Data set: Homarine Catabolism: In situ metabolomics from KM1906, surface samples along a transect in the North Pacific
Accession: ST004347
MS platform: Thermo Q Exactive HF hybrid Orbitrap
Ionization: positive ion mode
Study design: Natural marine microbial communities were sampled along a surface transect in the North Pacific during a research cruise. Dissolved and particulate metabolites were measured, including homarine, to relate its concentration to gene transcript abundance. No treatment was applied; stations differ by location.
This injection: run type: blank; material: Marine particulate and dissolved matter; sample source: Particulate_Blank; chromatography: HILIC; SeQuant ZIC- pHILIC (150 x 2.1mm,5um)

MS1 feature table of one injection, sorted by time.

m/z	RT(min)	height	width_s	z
216.095	11.76	5.3e4	26	-
274.274	11.76	4.9e4	50	-
88.051	11.76	4.5e4	10	-
102.536	11.76	4.3e4	26	-
164.136	11.76	2.9e4	18	-
251.985	11.78	4.0e4	56	-
66.035	11.78	2.9e4	18	-
201.018	11.79	3.5e4	5	-
354.059	11.81	7.8e4	24	-
196.082	11.82	5.8e4	15	-
229.072	11.82	4.0e4	28	-
139.988	11.82	3.7e4	16	-
234.185	11.82	3.3e4	18	-
187.126	11.82	2.9e4	15	-
115.558	11.82	2.9e4	7	-
106.087	11.84	8.1e4	106	-
142.007	11.84	4.9e4	53	-
67.042	11.84	3.0e4	38	-
417.053	11.84	2.9e4	6	-
140.067	11.87	3.2e4	31	-
171.138	11.88	3.2e4	24	-
63.064	11.91	4.3e4	36	-
201.018	11.91	3.4e4	6	-
184.170	11.93	9.3e4	148	-
101.028	11.93	3.4e4	24	-
175.990	11.93	2.9e4	8	-
312.041	11.94	8.5e4	40	-
211.057	11.94	7.9e4	12	-
225.207	11.94	6.3e4	46	-
331.045	11.94	4.4e4	16	-
145.934	11.94	4.0e4	24	-
179.054	11.94	3.8e4	16	-
350.017	11.94	3.1e4	22	-
159.076	11.96	1.7e5	12	-
252.083	11.96	7.0e4	10	-
216.096	11.96	5.1e4	20	-
247.961	11.96	3.1e4	15	-
191.164	11.96	3.1e4	10	-
198.185	11.96	2.9e4	15	-
227.034	11.96	2.8e4	9	-
125.071	11.97	1.1e5	73	-
102.055	11.97	7.8e4	14	-
96.056	11.97	4.9e4	34	-
98.097	11.97	3.7e4	5	-
292.063	11.97	3.1e4	10	-
192.954	11.97	3.0e4	11	-
112.062	11.99	1.8e5	21	-
113.071	11.99	4.8e4	16	-
85.051	11.99	4.6e4	18	-
120.056	11.99	4.2e4	27	-
70.066	12.00	1.2e5	21	-
111.069	12.00	4.3e4	17	-
72.045	12.00	2.9e4	11	-
97.040	12.02	6.5e4	21	-
127.073	12.02	4.8e4	25	-
229.072	12.02	3.6e4	18	-
137.057	12.03	5.0e4	17	-
73.077	12.03	3.9e4	25	-
136.062	12.03	3.5e4	85	-
84.056	12.03	3.3e4	16	-
101.028	12.03	3.3e4	33	-
74.531	12.03	3.2e4	6	-
96.045	12.05	6.5e4	22	-
69.045	12.05	5.9e4	17	-
83.018	12.05	5.8e4	29	-
217.007	12.05	3.0e4	28	-
124.100	12.06	3.6e4	12	-
105.045	12.08	4.0e4	53	-
180.073	12.08	3.8e4	24	-
394.007	12.08	3.7e4	37	-
83.018	12.09	4.7e4	4	-
542.941	12.09	4.4e4	27	-
171.138	12.09	3.3e4	12	-
242.996	12.09	3.1e4	6	-
502.915	12.09	2.8e4	6	-
319.115	12.11	8.9e4	122	-
160.023	12.11	4.4e4	55	-
84.064	12.11	4.3e4	77	-
125.091	12.11	3.3e4	34	-
492.324	12.11	3.3e4	7	-
454.961	12.11	3.0e4	11	-
165.064	12.13	9.0e4	14	-
219.047	12.13	3.6e4	22	-
96.081	12.14	7.3e4	115	-
343.154	12.14	3.5e4	54	-
117.991	12.16	3.3e4	17	-
117.114	12.17	5.3e4	23	-
415.982	12.17	4.7e4	14	-
302.998	12.17	3.7e4	23	-
195.975	12.19	8.6e4	107	-
159.065	12.19	7.2e4	63	-
142.123	12.19	4.1e4	23	-
73.065	12.19	3.7e4	70	-
497.919	12.19	3.2e4	5	-
179.054	12.19	2.9e4	14	-
95.050	12.20	1.2e5	68	-
234.097	12.20	9.0e4	13	-
116.989	12.20	4.1e4	37	-
95.019	12.20	3.9e4	21	-
536.166	12.20	3.4e4	8	-
248.170	12.20	3.4e4	48	-
98.978	12.20	3.1e4	10	-
99.041	12.20	2.8e4	9	-
89.060	12.22	3.1e4	16	-
375.116	12.22	3.1e4	9	-
134.999	12.22	3.0e4	26	-
320.109	12.23	6.9e4	34	-
178.123	12.23	3.6e4	33	-
88.051	12.23	3.0e4	23	-
87.056	12.23	2.9e4	14	-
64.017	12.25	8.0e4	126	-
134.045	12.25	6.0e4	23	-
89.108	12.25	5.3e4	63	-
157.134	12.25	4.6e4	72	-
188.923	12.25	3.7e4	16	-
164.136	12.25	3.1e4	15	-
245.007	12.25	2.8e4	12	-
93.041	12.26	4.6e4	22	-
230.140	12.26	3.8e4	92	-
122.060	12.26	3.1e4	9	-
176.139	12.26	3.0e4	7	-
166.050	12.28	3.2e4	13	-
91.050	12.28	2.8e4	8	-
454.961	12.29	4.1e4	11	-
500.949	12.29	3.9e4	24	-
98.097	12.31	3.4e4	22	-
198.185	12.31	2.8e4	11	-
91.030	12.34	5.7e4	57	-
227.286	12.34	4.3e4	43	-
229.199	12.34	3.9e4	12	-
81.521	12.34	3.5e4	23	-
499.952	12.35	4.4e4	36	-
396.037	12.35	3.5e4	13	-
360.181	12.35	3.1e4	25	-
544.939	12.35	2.9e4	21	-
327.001	12.37	3.4e4	30	-
208.127	12.37	2.9e4	36	-
271.274	12.38	3.6e4	66	-
222.058	12.38	3.5e4	15	-
349.018	12.40	4.2e4	10	-
228.019	12.40	3.3e4	7	-
141.114	12.41	5.6e4	40	-
229.072	12.41	4.2e4	35	-
134.999	12.41	3.9e4	19	-
122.097	12.41	3.8e4	45	-
350.017	12.41	3.5e4	11	-
167.154	12.41	2.9e4	22	-
230.248	12.41	2.8e4	16	-
411.989	12.43	3.9e4	96	-
142.048	12.43	3.8e4	9	-
175.990	12.43	3.1e4	22	-
67.042	12.43	2.8e4	14	-
74.061	12.44	6.3e4	81	-
336.326	12.44	4.0e4	9	-
80.980	12.44	3.1e4	11	-
192.954	12.44	2.9e4	9	-
492.324	12.46	2.9e4	11	-
106.038	12.47	3.4e4	9	-
88.113	12.49	5.7e4	171	-
395.144	12.49	4.6e4	14	-
124.100	12.49	4.1e4	4	-
164.136	12.49	3.2e4	12	-
377.134	12.49	3.2e4	10	-
227.082	12.50	1.8e5	14	-
371.187	12.50	1.4e5	13	-
377.146	12.50	9.0e4	11	-
91.030	12.50	5.8e4	56	-
417.126	12.50	2.8e4	5	-
165.064	12.52	1.0e5	61	-
434.138	12.52	7.1e4	13	-
233.112	12.52	6.9e4	24	-
165.114	12.52	6.4e4	125	-
251.985	12.52	3.8e4	10	-
337.153	12.52	3.6e4	14	-
186.055	12.53	8.8e4	11	-
283.039	12.53	3.7e4	13	-
92.071	12.53	2.9e4	8	-
223.056	12.53	2.9e4	7	-
204.066	12.55	4.8e4	14	-
125.082	12.55	3.1e4	18	-
226.047	12.55	3.0e4	11	-
119.090	12.56	7.1e4	71	-
417.156	12.56	4.3e4	15	-
130.086	12.56	4.1e4	15	-
101.028	12.56	3.8e4	15	-
243.059	12.56	3.3e4	15	-
180.159	12.58	5.7e4	50	-
267.062	12.58	5.6e4	14	-
151.097	12.58	3.5e4	25	-
88.051	12.58	2.9e4	13	-
137.056	12.58	2.8e4	13	-
157.134	12.59	3.3e4	23	-
392.288	12.61	5.0e4	171	-
217.007	12.61	3.3e4	25	-
202.032	12.61	3.1e4	12	-
167.107	12.61	2.9e4	15	-
227.287	12.62	3.4e4	19	-
99.067	12.64	3.0e4	5	-
101.028	12.65	3.8e4	15	-
171.138	12.65	3.3e4	34	-
271.274	12.67	3.6e4	14	-
99.980	12.67	3.1e4	14	-
183.036	12.68	4.9e4	19	-
112.076	12.71	2.9e4	9	-
106.038	12.71	2.8e4	33	-
173.031	12.73	1.1e5	16	-
95.061	12.73	9.6e4	15	-
153.033	12.73	3.6e4	28	-
167.013	12.73	3.5e4	22	-
180.073	12.73	3.3e4	7	-
211.097	12.73	3.2e4	26	-
277.053	12.73	3.2e4	8	-
111.541	12.73	3.1e4	6	-
315.999	12.73	2.9e4	23	-
323.057	12.73	2.9e4	12	-
97.040	12.74	5.2e4	12	-
96.056	12.74	4.0e4	29	-
127.025	12.74	3.2e4	19	-
201.001	12.74	3.1e4	52	-
262.050	12.74	2.9e4	20	-
120.056	12.74	2.8e4	24	-
95.019	12.76	4.2e4	57	-
80.980	12.76	2.9e4	5	-
142.123	12.76	2.9e4	27	-
172.116	12.79	3.3e4	97	-
228.019	12.79	3.2e4	11	-
207.073	12.81	6.2e4	19	-
647.884	12.81	3.4e4	16	-
498.917	12.81	2.9e4	12	-
260.009	12.82	4.2e4	37	-
208.967	12.84	3.3e4	6	-
239.964	12.84	3.0e4	36	-
115.123	12.85	7.5e4	93	-
216.095	12.85	5.8e4	34	-
125.020	12.87	8.0e4	97	-
396.970	12.87	6.9e4	62	-
81.521	12.87	3.4e4	6	-
102.536	12.87	3.2e4	14	-
138.055	12.87	3.1e4	10	-
105.034	12.88	4.7e4	68	-
122.687	12.88	3.6e4	76	-
175.990	12.88	3.0e4	10	-
123.396	12.88	2.8e4	6	-
218.003	12.88	2.8e4	9	-
213.972	12.90	3.5e4	24	-
350.017	12.90	3.3e4	32	-
83.039	12.90	3.2e4	31	-
181.122	12.90	2.9e4	35	-
248.170	12.91	3.9e4	5	-
104.050	12.91	3.4e4	22	-
84.056	12.91	2.8e4	9	-
327.001	12.93	3.6e4	12	-
119.036	12.93	3.6e4	34	-
141.014	12.93	3.3e4	84	-
96.958	12.94	8.4e4	118	-
163.033	12.94	8.2e4	142	-
98.097	12.94	3.7e4	15	-
197.995	12.94	3.4e4	31	-
279.002	12.94	3.3e4	7	-
217.007	12.94	3.1e4	10	-
73.532	12.96	1.1e5	26	-
124.004	12.96	7.1e4	35	-
83.018	12.96	6.3e4	19	-
179.997	12.96	4.9e4	60	-
454.961	12.96	3.7e4	68	-
222.057	12.99	3.7e4	78	-
186.185	12.99	2.9e4	12	-
95.050	13.00	1.2e5	15	-
223.987	13.00	7.1e4	55	-
242.996	13.00	3.4e4	12	-
99.041	13.00	3.2e4	57	-
149.060	13.02	8.7e4	111	-
184.057	13.03	5.0e4	122	-
188.923	13.03	3.7e4	70	-
238.988	13.05	6.8e4	75	-
542.941	13.05	5.6e4	75	-
77.039	13.05	5.4e4	51	-
272.970	13.05	3.9e4	24	-
228.232	13.05	3.8e4	40	-
243.016	13.05	3.2e4	30	-
227.024	13.05	2.9e4	26	-
120.033	13.06	3.6e4	129	-
108.081	13.06	3.1e4	30	-
216.006	13.08	6.6e4	101	-
439.995	13.08	5.0e4	101	-
208.128	13.08	3.9e4	15	-
211.170	13.08	3.0e4	8	-
503.913	13.09	3.2e4	9	-
241.155	13.11	4.3e4	121	-
73.532	13.12	1.3e5	8	-
247.961	13.12	3.7e4	87	-
191.957	13.12	3.6e4	72	-
99.980	13.12	3.6e4	23	-
497.919	13.12	2.8e4	12	-
499.952	13.14	3.7e4	71	-
248.170	13.14	3.5e4	10	-
105.045	13.17	4.5e4	53	-
73.532	13.18	1.3e5	10	-
143.030	13.18	1.0e5	87	-
308.991	13.18	5.0e4	109	-
141.014	13.18	3.0e4	17	-
176.026	13.20	6.2e4	56	-
227.280	13.20	4.5e4	72	-
140.067	13.20	3.4e4	51	-
253.953	13.20	3.3e4	12	-
181.122	13.20	3.0e4	9	-
83.018	13.21	5.3e4	44	-
91.042	13.21	5.2e4	74	-
397.972	13.21	3.4e4	56	-
412.948	13.21	3.1e4	14	-
112.062	13.23	1.1e5	17	-
500.949	13.23	4.7e4	25	-
96.056	13.23	3.4e4	25	-
99.532	13.24	6.9e4	54	-
101.028	13.24	4.8e4	47	-
229.950	13.24	3.3e4	29	-
329.964	13.24	3.2e4	90	-
83.038	13.26	5.6e4	20	-
214.974	13.26	2.9e4	34	-
110.061	13.26	2.8e4	10	-
394.007	13.27	4.1e4	53	-
87.056	13.27	2.9e4	10	-
182.024	13.29	1.4e5	113	-
125.071	13.29	1.1e5	97	-
438.998	13.29	4.5e4	133	-
157.074	13.29	3.8e4	5	-
229.199	13.29	3.3e4	13	-
179.054	13.29	2.8e4	10	-
85.051	13.30	2.8e4	14	-
186.028	13.30	2.8e4	6	-
159.030	13.32	5.3e4	59	-
212.938	13.32	3.7e4	49	-
259.008	13.33	1.2e5	153	-
370.991	13.33	4.3e4	122	-
208.127	13.33	3.0e4	13	-
498.951	13.35	5.6e4	32	-
144.138	13.35	3.7e4	62	-
106.038	13.35	3.6e4	40	-
396.038	13.35	3.5e4	12	-
81.521	13.35	3.0e4	10	-
496.918	13.36	5.3e4	47	1
253.965	13.36	5.3e4	13	-
90.092	13.36	4.3e4	40	-
228.019	13.36	3.2e4	13	-
130.086	13.36	2.8e4	41	-
182.078	13.38	1.4e5	143	-
88.051	13.38	3.2e4	24	-
153.091	13.38	3.2e4	7	-
83.039	13.38	2.9e4	9	-
327.078	13.38	2.8e4	6	-
123.007	13.39	5.7e4	29	-
80.980	13.39	3.6e4	50	-
73.077	13.39	3.5e4	5	-
170.118	13.39	3.0e4	10	-
150.027	13.41	5.7e4	42	-
120.973	13.41	4.5e4	76	-
267.977	13.41	4.5e4	44	-
97.084	13.41	3.4e4	6	-
132.966	13.42	9.0e4	79	-
236.074	13.42	4.3e4	62	-
101.985	13.44	1.0e5	110	-
336.123	13.44	5.6e4	106	-
118.123	13.45	3.4e4	29	-
159.975	13.45	2.9e4	8	-
98.097	13.45	2.8e4	24	-
85.077	13.47	3.3e4	9	-
240.142	13.47	3.0e4	14	-
239.964	13.48	3.4e4	30	-
497.919	13.48	3.1e4	23	-
114.956	13.50	1.6e5	76	-
259.148	13.50	1.0e5	116	-
334.090	13.50	6.5e4	53	-
116.989	13.50	6.1e4	63	-
355.934	13.50	5.0e4	60	-
197.995	13.50	4.5e4	35	-
254.999	13.50	4.3e4	64	-
375.116	13.50	4.0e4	44	-
198.185	13.50	3.6e4	10	-
74.531	13.50	3.0e4	14	-
154.948	13.51	4.5e4	14	-
190.050	13.51	4.0e4	154	-
183.035	13.51	3.9e4	22	-
382.130	13.51	3.6e4	14	-
383.400	13.51	3.3e4	17	-
162.984	13.54	3.0e4	13	-
350.017	13.54	2.9e4	19	-
141.014	13.54	2.8e4	23	-
199.053	13.54	2.8e4	13	-
544.939	13.56	4.3e4	12	-
192.954	13.56	3.3e4	33	-
327.001	13.56	3.0e4	16	-
503.912	13.56	2.9e4	24	-
175.990	13.56	2.8e4	16	-
87.056	13.57	3.8e4	18	-
229.950	13.57	3.3e4	10	-
501.914	13.59	5.4e4	68	-
218.003	13.59	4.3e4	14	-
140.015	13.59	3.1e4	7	-
142.996	13.59	3.1e4	13	-
316.000	13.59	2.8e4	27	-
